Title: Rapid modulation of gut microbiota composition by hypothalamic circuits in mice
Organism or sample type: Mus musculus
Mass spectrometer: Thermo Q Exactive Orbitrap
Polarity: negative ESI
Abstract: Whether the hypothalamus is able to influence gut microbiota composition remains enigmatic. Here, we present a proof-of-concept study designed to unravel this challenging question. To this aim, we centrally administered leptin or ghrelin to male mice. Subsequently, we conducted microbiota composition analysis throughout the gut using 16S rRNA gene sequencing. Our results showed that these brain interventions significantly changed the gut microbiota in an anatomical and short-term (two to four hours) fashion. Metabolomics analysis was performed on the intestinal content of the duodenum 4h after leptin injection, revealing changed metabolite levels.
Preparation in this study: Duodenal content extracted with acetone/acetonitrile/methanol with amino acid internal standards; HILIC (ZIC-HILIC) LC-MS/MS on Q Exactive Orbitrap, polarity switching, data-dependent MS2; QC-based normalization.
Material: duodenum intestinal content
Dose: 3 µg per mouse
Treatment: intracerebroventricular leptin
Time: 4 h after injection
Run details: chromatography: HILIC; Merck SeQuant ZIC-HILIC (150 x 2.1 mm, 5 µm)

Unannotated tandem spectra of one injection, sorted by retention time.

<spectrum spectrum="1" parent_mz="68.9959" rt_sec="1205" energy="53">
<peaks>
<peak mz="50.5290" intensity="68"/>
<peak mz="50.7770" intensity="80"/>
<peak mz="53.2020" intensity="100"/>
</peaks>
</spectrum>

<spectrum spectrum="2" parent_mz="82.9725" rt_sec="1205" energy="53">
<peaks>
<peak mz="62.2527" intensity="100"/>
</peaks>
</spectrum>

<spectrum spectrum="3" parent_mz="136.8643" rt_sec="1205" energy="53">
<peaks>
<peak mz="50.8316" intensity="26"/>
<peak mz="54.2731" intensity="32"/>
<peak mz="60.6718" intensity="32"/>
<peak mz="91.9936" intensity="49"/>
<peak mz="109.4074" intensity="35"/>
<peak mz="120.2120" intensity="36"/>
<peak mz="136.8650" intensity="100"/>
</peaks>
</spectrum>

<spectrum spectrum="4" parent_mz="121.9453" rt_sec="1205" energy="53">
<peaks>
<peak mz="51.9365" intensity="11"/>
<peak mz="61.9884" intensity="100"/>
<peak mz="94.0312" intensity="16"/>
<peak mz="99.3144" intensity="13"/>
</peaks>
</spectrum>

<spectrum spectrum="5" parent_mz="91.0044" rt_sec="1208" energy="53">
<peaks>
<peak mz="51.5883" intensity="83"/>
<peak mz="65.4799" intensity="100"/>
</peaks>
</spectrum>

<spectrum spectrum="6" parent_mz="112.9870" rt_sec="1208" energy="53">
<peaks>
<peak mz="68.9958" intensity="100"/>
<peak mz="71.0841" intensity="1"/>
<peak mz="91.0049" intensity="1"/>
<peak mz="91.9904" intensity="2"/>
<peak mz="112.9870" intensity="3"/>
</peaks>
</spectrum>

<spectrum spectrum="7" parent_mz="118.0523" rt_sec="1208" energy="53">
<peaks>
<peak mz="53.0569" intensity="24"/>
<peak mz="72.0093" intensity="47"/>
<peak mz="74.0250" intensity="100"/>
<peak mz="118.0526" intensity="54"/>
</peaks>
</spectrum>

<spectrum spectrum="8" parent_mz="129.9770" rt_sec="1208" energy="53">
<peaks>
<peak mz="52.3123" intensity="3"/>
<peak mz="61.2406" intensity="3"/>
<peak mz="61.9883" intensity="100"/>
<peak mz="62.7857" intensity="3"/>
<peak mz="70.6743" intensity="3"/>
<peak mz="79.1703" intensity="3"/>
<peak mz="88.0412" intensity="4"/>
</peaks>
</spectrum>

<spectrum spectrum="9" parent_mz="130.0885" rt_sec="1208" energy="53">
<peaks>
<peak mz="61.9883" intensity="100"/>
<peak mz="91.9923" intensity="7"/>
<peak mz="93.3343" intensity="3"/>
<peak mz="96.6700" intensity="4"/>
<peak mz="124.2261" intensity="4"/>
<peak mz="125.4599" intensity="4"/>
<peak mz="130.0888" intensity="8"/>
</peaks>
</spectrum>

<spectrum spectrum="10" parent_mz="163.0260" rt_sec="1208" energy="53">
<peaks>
<peak mz="61.9885" intensity="100"/>
<peak mz="91.9929" intensity="43"/>
</peaks>
</spectrum>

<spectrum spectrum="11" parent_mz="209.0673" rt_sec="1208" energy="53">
<peaks>
<peak mz="61.9883" intensity="100"/>
<peak mz="66.0362" intensity="36"/>
<peak mz="91.9896" intensity="40"/>
<peak mz="101.1188" intensity="33"/>
<peak mz="150.8350" intensity="39"/>
</peaks>
</spectrum>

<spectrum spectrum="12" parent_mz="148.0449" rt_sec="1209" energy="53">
<peaks>
<peak mz="64.5903" intensity="57"/>
<peak mz="71.2498" intensity="53"/>
<peak mz="74.8117" intensity="60"/>
<peak mz="84.3030" intensity="63"/>
<peak mz="91.9919" intensity="100"/>
<peak mz="143.0162" intensity="71"/>
<peak mz="143.3705" intensity="69"/>
</peaks>
</spectrum>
